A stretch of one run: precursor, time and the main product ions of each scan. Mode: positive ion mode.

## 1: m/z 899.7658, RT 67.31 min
323.276=13
577.592=8
599.578=36
605.651=9
615.602=60
616.607=14
617.590=77
642.636=9
643.606=100
644.583=12

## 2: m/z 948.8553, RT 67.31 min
577.529=2
601.541=10
603.542=100
604.602=3
605.546=7
621.625=3
629.543=4
867.894=2
885.781=40
930.815=2

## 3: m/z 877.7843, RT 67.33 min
577.503=63
579.606=72
593.575=99
604.549=55
621.601=100
736.668=83
818.690=47
845.775=54
859.702=75
860.815=100

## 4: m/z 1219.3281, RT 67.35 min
266.975=39
340.988=54
355.198=70
429.115=55
577.209=38
683.382=63
903.440=37
905.347=72
1188.307=100
1201.971=38

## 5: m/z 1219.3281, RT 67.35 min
311.032=66
312.052=45
355.131=46
356.078=37
371.046=60
429.113=100
430.193=45
503.218=36
681.393=47
1186.425=41

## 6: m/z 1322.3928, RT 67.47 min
223.063=9
237.079=100
238.081=13
253.137=6
328.046=4
499.099=5
559.346=5
634.125=6
883.322=5
1298.448=12

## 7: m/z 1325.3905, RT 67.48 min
163.061=7
223.063=12
237.079=100
238.080=27
239.080=9
511.083=6
966.954=6
1117.442=6
1262.448=9
1298.544=10

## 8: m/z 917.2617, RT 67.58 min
601.573=71
603.591=39
617.556=100
618.607=16
619.667=27
881.769=100
882.793=24
884.844=12
899.830=89
900.757=16

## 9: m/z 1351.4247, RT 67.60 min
511.590=14
699.798=15
774.048=18
965.882=16
999.733=14
1274.413=100
1286.826=13
1288.472=14
1293.447=20
1333.264=30

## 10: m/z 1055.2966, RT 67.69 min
149.045=92
221.084=90
225.043=61
281.051=74
285.010=40
299.062=79
341.018=41
355.070=100
356.070=39
359.029=53

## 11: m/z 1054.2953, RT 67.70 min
149.045=64
221.084=75
225.043=49
239.095=34
281.051=58
285.010=36
299.062=72
341.018=39
355.070=100
359.029=59

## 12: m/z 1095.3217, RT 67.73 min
458.669=33
991.206=37
1036.293=38
1037.983=43
1047.919=24
1059.119=73
1060.230=26
1077.212=55
1078.191=100
1086.064=28

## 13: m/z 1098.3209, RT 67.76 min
355.383=16
371.193=30
516.289=21
518.211=22
610.723=26
758.301=53
942.905=47
1037.917=37
1080.294=100
1081.079=43

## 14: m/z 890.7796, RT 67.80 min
574.539=8
575.581=29
577.555=71
589.533=12
591.557=49
603.604=35
617.522=100
619.645=8
855.810=32
873.695=99

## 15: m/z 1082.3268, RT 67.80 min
281.111=23
503.333=27
603.375=22
829.521=23
936.409=27
1023.375=31
1038.340=29
1047.229=30
1065.056=100
1065.762=29

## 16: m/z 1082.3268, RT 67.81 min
281.112=27
355.137=58
837.827=20
867.998=17
994.188=20
1004.284=23
1037.006=24
1064.053=100
1065.061=19
1065.707=20

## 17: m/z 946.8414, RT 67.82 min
577.555=3
603.576=34
604.653=5
605.643=7
617.545=12
618.587=6
619.589=100
620.530=3
645.615=5
901.953=9

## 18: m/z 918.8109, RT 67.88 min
573.544=6
577.580=5
597.506=14
599.507=10
603.573=25
605.631=4
617.523=19
619.552=100
621.577=7
901.811=39

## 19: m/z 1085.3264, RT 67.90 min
356.080=72
429.139=44
701.660=39
791.392=41
828.889=46
864.810=30
923.995=38
1028.626=37
1048.947=57
1067.387=100

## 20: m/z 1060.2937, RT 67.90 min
149.045=100
151.042=39
221.084=53
222.084=36
223.081=43
225.043=47
283.049=45
285.009=35
299.062=37
301.060=44

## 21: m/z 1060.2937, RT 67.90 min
283.009=54
355.045=46
356.075=54
357.038=100
358.048=55
359.059=41
431.070=41
433.102=29
505.126=33
507.140=29

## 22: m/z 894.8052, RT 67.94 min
547.523=13
548.527=38
549.518=33
593.553=14
595.570=15
597.519=34
599.543=18
620.591=32
621.584=42
877.786=100

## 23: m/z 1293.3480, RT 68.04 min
161.807=8
223.064=14
237.079=100
238.080=24
317.128=8
379.338=7
418.018=7
646.703=8
1025.328=7
1257.221=7

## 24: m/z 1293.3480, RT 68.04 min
311.108=57
312.042=37
355.035=78
371.078=53
385.090=53
429.070=100
430.132=75
459.228=44
829.154=47
1262.520=59

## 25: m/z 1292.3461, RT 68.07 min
215.791=5
223.063=7
237.079=100
238.079=19
558.326=5
570.633=5
680.232=5
982.722=5
1185.661=5
1268.851=6

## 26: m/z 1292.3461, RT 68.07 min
311.106=67
355.063=100
371.167=60
372.101=50
429.211=50
430.186=37
460.142=33
503.199=43
681.270=35
978.387=52

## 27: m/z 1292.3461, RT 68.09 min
223.064=15
237.079=100
311.097=4
341.022=3
418.057=3
420.392=3
472.857=3
896.570=3
1067.626=3
1266.921=3

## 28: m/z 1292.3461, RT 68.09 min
281.003=48
311.091=74
340.936=42
354.975=100
371.088=46
385.111=34
429.117=72
445.068=50
681.236=37
903.290=36

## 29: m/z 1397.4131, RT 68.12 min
406.716=16
503.751=15
978.411=5
1348.412=22
1349.221=100

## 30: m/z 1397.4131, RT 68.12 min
617.696=9
682.155=5
778.181=14
1308.818=19
1345.586=8
1348.324=100

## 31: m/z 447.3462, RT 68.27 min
85.121=18
99.102=18
141.107=73
149.010=5
167.121=1
287.219=2
289.117=100
307.229=33
431.080=8

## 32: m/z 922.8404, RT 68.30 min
577.604=26
578.549=14
605.611=43
620.541=14
621.680=16
625.611=19
641.565=37
837.838=13
887.957=12
905.825=100

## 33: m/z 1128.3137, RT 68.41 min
149.045=89
221.085=98
225.043=72
281.052=57
285.010=42
299.062=75
341.018=47
355.070=100
356.071=44
359.029=74

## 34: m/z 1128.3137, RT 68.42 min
149.045=62
221.084=79
225.043=52
239.095=34
281.051=51
285.010=39
299.062=63
341.018=49
355.070=100
359.029=70

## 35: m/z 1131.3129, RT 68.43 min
149.045=100
221.084=99
225.043=75
239.094=38
281.052=52
285.010=42
299.061=68
355.070=80
356.070=55
359.029=66

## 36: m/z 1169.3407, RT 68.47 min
376.286=25
590.617=25
623.539=25
923.047=38
925.876=31
997.227=33
1094.734=21
1133.201=22
1151.129=100
1152.162=55

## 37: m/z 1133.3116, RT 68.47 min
149.045=100
221.084=81
225.043=72
281.051=46
299.062=54
355.070=59
356.071=47
357.068=63
359.030=41
361.026=51

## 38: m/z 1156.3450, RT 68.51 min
355.142=46
430.250=45
762.497=32
774.833=36
888.380=41
905.675=31
1094.055=36
1100.020=41
1112.393=31
1140.165=100

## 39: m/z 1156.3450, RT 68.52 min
355.151=45
429.072=70
503.088=32
849.909=27
1095.944=65
1111.461=42
1121.061=26
1128.213=24
1138.094=100
1139.232=62

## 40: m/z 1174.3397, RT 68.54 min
281.132=30
355.093=56
371.221=31
503.080=28
919.742=30
1114.248=34
1125.377=100
1128.146=45
1156.221=47
1157.139=55

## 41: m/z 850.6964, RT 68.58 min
567.517=5
569.525=28
570.504=15
571.508=4
593.529=4
595.550=26
596.532=16
621.545=14
622.532=9
850.698=100

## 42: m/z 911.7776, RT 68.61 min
577.692=15
605.617=11
627.700=20
629.607=12
638.553=13
848.815=12
876.788=12
893.089=13
893.873=45
894.900=100

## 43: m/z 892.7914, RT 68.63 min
575.604=45
576.572=68
577.575=100
578.586=18
579.585=22
593.591=15
605.616=13
619.584=24
621.590=13
875.833=17

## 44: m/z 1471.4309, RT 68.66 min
831.490=2
879.556=4
1126.354=2
1201.248=13
1249.415=5
1421.743=13
1422.688=15
1423.399=100

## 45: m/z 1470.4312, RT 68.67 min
503.344=4
842.371=2
902.918=5
977.078=18
1107.351=4
1199.529=8
1421.485=100

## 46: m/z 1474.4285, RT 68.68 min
601.557=3
849.628=4
875.517=14
1055.403=4
1201.529=8
1234.067=3
1407.763=3
1423.681=10
1425.346=100
1425.999=5

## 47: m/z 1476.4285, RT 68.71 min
601.626=5
859.313=3
874.466=5
875.526=23
1203.130=5
1425.338=4
1426.011=4
1426.807=11
1427.529=100
1428.255=3

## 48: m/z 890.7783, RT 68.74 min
575.584=100
576.444=3
577.587=25
591.552=11
593.590=6
603.612=11
617.566=12
619.585=11
873.842=4

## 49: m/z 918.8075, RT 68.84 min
601.577=26
602.578=71
603.566=100
604.608=23
605.569=28
617.500=26
618.523=18
619.533=29
883.757=26
901.811=35

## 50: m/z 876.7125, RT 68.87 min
593.547=30
594.553=17
595.560=100
596.540=55
597.546=93
598.571=51
619.565=76
620.540=42
621.551=65
622.571=38

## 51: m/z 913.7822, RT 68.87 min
600.559=4
601.569=4
602.557=4
613.532=4
614.553=7
615.531=6
616.514=14
878.825=10
896.091=11
896.791=100

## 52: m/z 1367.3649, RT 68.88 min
355.263=28
385.162=32
503.256=40
588.670=29
756.356=58
1148.656=26
1267.813=46
1307.559=36
1320.977=100
1349.247=35

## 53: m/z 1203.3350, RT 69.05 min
149.045=90
221.084=100
225.043=78
239.095=46
281.051=79
285.010=43
299.062=83
341.018=54
355.070=88
359.029=73

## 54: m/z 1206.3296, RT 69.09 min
281.055=47
355.058=63
356.025=38
357.017=50
429.070=61
430.119=54
431.109=100
432.089=38
505.166=45
1189.138=36

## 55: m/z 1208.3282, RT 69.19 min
342.117=45
356.133=57
357.099=100
429.195=51
430.140=61
431.090=64
432.181=74
433.190=40
505.174=71
506.161=56

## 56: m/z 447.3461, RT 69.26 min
83.102=1
85.092=19
99.071=13
141.019=69
148.925=6
289.059=100
307.150=29
307.803=1
429.519=2
431.017=9

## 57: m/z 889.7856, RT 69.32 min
576.661=14
590.575=27
591.710=11
592.561=17
616.605=14
618.558=19
621.590=11
854.865=22
872.151=17
872.784=100

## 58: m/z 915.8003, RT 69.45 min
601.671=4
603.767=3
604.604=6
615.734=6
616.524=16
617.647=3
855.745=4
880.927=10
898.021=11
898.816=100

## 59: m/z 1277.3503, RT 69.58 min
280.996=54
341.024=42
355.054=100
356.022=45
357.023=43
429.079=100
430.074=46
431.063=38
503.074=60
505.137=28

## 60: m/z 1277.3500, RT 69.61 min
281.000=37
282.067=15
341.049=40
354.996=100
355.995=46
429.054=82
430.073=54
503.119=53
504.047=42
1260.250=12

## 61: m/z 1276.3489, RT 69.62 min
267.018=10
281.061=41
324.946=16
326.965=9
340.989=40
355.053=100
429.056=93
503.089=62
577.230=8
1243.393=10

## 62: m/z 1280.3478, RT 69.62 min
280.981=45
340.971=40
355.034=100
356.039=76
356.969=68
429.061=71
430.019=57
431.071=63
504.126=36
505.081=37

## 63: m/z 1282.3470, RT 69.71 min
343.032=57
356.043=80
357.052=100
358.996=55
429.103=53
430.161=51
431.147=88
432.087=67
507.165=54
1249.230=61

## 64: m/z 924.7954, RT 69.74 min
577.580=8
578.582=21
579.559=18
599.555=6
601.550=12
625.541=17
627.575=18
889.813=6
907.809=100
908.627=4

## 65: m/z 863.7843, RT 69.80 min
261.206=26
525.520=100
543.532=47
563.540=36
564.580=35
565.564=26
577.562=34
578.588=28
590.568=31
846.809=65

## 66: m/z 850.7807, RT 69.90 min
549.580=27
550.578=84
551.550=86
575.592=20
576.606=70
577.578=100
578.555=64
579.523=68
605.543=20
833.769=38

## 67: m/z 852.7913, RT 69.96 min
551.521=73
552.522=85
553.601=58
577.545=55
578.539=100
579.547=94
580.538=77
581.549=52
597.487=35
835.801=53

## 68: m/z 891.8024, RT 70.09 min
575.637=25
576.539=37
578.656=23
591.626=72
592.519=100
619.722=33
620.611=57
856.788=38
873.819=27
874.818=60

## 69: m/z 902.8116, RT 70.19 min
95.086=28
109.101=19
121.101=16
135.117=14
265.253=16
601.520=22
602.522=84
603.527=100
604.538=41
605.541=46

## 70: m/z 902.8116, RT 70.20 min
601.588=29
602.584=93
603.563=100
604.582=36
605.577=31
631.720=2
867.844=9
884.851=11
885.819=84
886.713=2

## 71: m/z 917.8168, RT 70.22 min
601.683=21
602.645=45
604.522=26
617.547=66
618.553=100
620.596=38
661.736=19
882.816=37
899.834=34
900.807=78

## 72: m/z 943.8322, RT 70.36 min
576.540=44
577.637=49
578.595=46
601.562=55
602.658=68
616.575=89
661.663=47
883.913=61
925.940=100
926.926=68

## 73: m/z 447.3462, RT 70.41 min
83.073=1
85.113=19
99.073=16
141.046=69
148.974=5
287.770=2
289.098=100
307.195=34
429.369=5
431.089=12

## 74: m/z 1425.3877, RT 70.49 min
341.033=37
343.020=42
355.123=35
356.170=62
429.165=100
431.095=80
505.235=37
578.367=30
579.244=35
1366.461=33

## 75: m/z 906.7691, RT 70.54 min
599.532=9
601.655=6
621.575=20
622.574=11
623.554=100
624.531=50
625.554=62
626.565=30
649.545=11
650.555=6

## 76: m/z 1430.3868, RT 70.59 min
415.154=35
429.201=78
430.036=25
431.243=100
432.159=41
502.434=26
503.329=20
504.272=20
915.899=34
1116.246=24

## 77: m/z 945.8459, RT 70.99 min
578.606=41
603.687=45
604.667=47
617.565=48
618.710=100
663.663=31
885.942=21
900.774=29
927.868=65
928.852=42

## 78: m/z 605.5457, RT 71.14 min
247.290=24
248.284=16
265.307=100
266.288=68
267.274=21
321.342=18
322.319=14
340.360=17
341.365=13
530.599=21

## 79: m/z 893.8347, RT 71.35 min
579.631=32
591.621=28
592.628=62
593.628=100
594.632=81
605.643=38
606.625=39
619.634=37
620.637=36
876.878=39

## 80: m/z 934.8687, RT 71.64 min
604.613=29
605.596=52
606.628=58
607.653=30
619.622=72
632.603=37
633.586=96
634.670=100
635.574=92
917.806=97

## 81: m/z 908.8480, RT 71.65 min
604.562=14
605.547=42
606.567=81
607.588=100
608.571=96
609.567=56
625.605=14
627.559=22
635.532=10
891.809=30

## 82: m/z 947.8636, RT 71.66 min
604.620=49
618.641=27
619.620=41
620.557=100
632.737=24
648.709=61
884.824=32
902.874=28
929.798=24
930.879=55

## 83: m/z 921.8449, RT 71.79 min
555.606=22
583.569=31
605.671=42
606.646=70
619.671=51
620.609=87
621.574=100
622.576=100
903.869=49
904.820=100

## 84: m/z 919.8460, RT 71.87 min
592.576=9
603.550=27
604.554=45
605.592=8
606.555=14
618.571=15
619.624=49
620.591=100
632.570=9
902.951=29

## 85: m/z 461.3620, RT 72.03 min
85.113=28
99.075=29
141.073=70
148.968=11
155.100=56
289.058=100
303.111=86
307.158=42
321.197=29
443.374=12

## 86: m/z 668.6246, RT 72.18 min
311.291=5
369.321=46
370.333=100
371.333=65
594.473=4
605.690=6
608.631=5
633.547=7
650.607=19
651.561=22

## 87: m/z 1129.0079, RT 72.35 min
549.488=23
575.561=60
577.553=44
601.620=27
603.582=18
829.911=64
831.822=18
855.812=100
857.842=31
1112.130=16

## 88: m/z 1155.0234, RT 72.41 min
575.518=43
577.527=21
601.572=64
603.567=39
855.798=100
857.858=41
881.834=75
883.793=24
1137.409=13
1138.130=19

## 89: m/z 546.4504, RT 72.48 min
417.313=3
446.206=3
447.389=100
483.286=5
486.425=3
501.413=2
511.419=7
527.647=7
528.540=24
529.413=40

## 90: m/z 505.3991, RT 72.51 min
281.259=8
283.106=18
417.097=12
445.437=14
447.333=9
460.292=18
469.487=11
477.402=9
487.425=100
488.381=20

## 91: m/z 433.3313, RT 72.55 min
127.059=61
141.107=61
148.959=21
275.111=100
289.146=92
293.153=25
307.159=23
320.994=27
322.916=24
415.383=18

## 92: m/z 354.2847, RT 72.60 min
103.065=100
175.026=69
335.395=1
337.188=31

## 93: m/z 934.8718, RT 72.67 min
604.593=39
605.615=68
606.630=35
607.617=32
632.653=37
633.636=87
634.676=68
635.657=100
661.701=27
917.922=51

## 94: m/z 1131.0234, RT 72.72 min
549.470=16
575.507=55
577.541=87
601.486=15
603.472=57
829.711=13
831.789=74
857.822=100
859.777=15
1113.217=13

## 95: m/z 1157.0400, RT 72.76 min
575.547=28
577.558=52
601.539=40
603.568=62
855.808=13
857.830=100
859.840=7
883.844=59
885.797=12
1140.078=9

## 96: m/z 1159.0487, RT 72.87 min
575.553=68
577.560=100
578.554=44
601.551=57
603.572=70
604.563=46
857.830=89
858.853=60
859.844=84
885.822=68

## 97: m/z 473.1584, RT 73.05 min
100.112=5
103.075=10
116.968=45
134.978=5
195.036=100
209.080=3
237.083=10
305.094=9
361.156=13
417.219=8

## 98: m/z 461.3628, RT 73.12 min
85.093=24
99.061=26
141.018=59
148.966=10
155.018=49
289.059=100
303.100=73
307.125=36
321.192=29
443.280=13

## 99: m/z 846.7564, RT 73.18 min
547.560=54
549.574=67
573.570=77
575.558=100
576.260=6
577.554=6
601.575=30
811.835=9
829.157=6
829.822=60

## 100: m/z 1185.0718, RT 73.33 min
577.494=15
601.584=35
603.601=94
605.609=51
631.601=14
857.910=9
883.885=44
885.839=100
887.893=11
911.856=28

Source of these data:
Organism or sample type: Mus musculus
Acquired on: LTQ Orbitrap Velos Pro
Material: lung
Method: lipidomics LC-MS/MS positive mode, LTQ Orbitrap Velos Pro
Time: 1 days
Data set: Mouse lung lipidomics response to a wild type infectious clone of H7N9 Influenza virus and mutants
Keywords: omics, lipidomics, H7N9
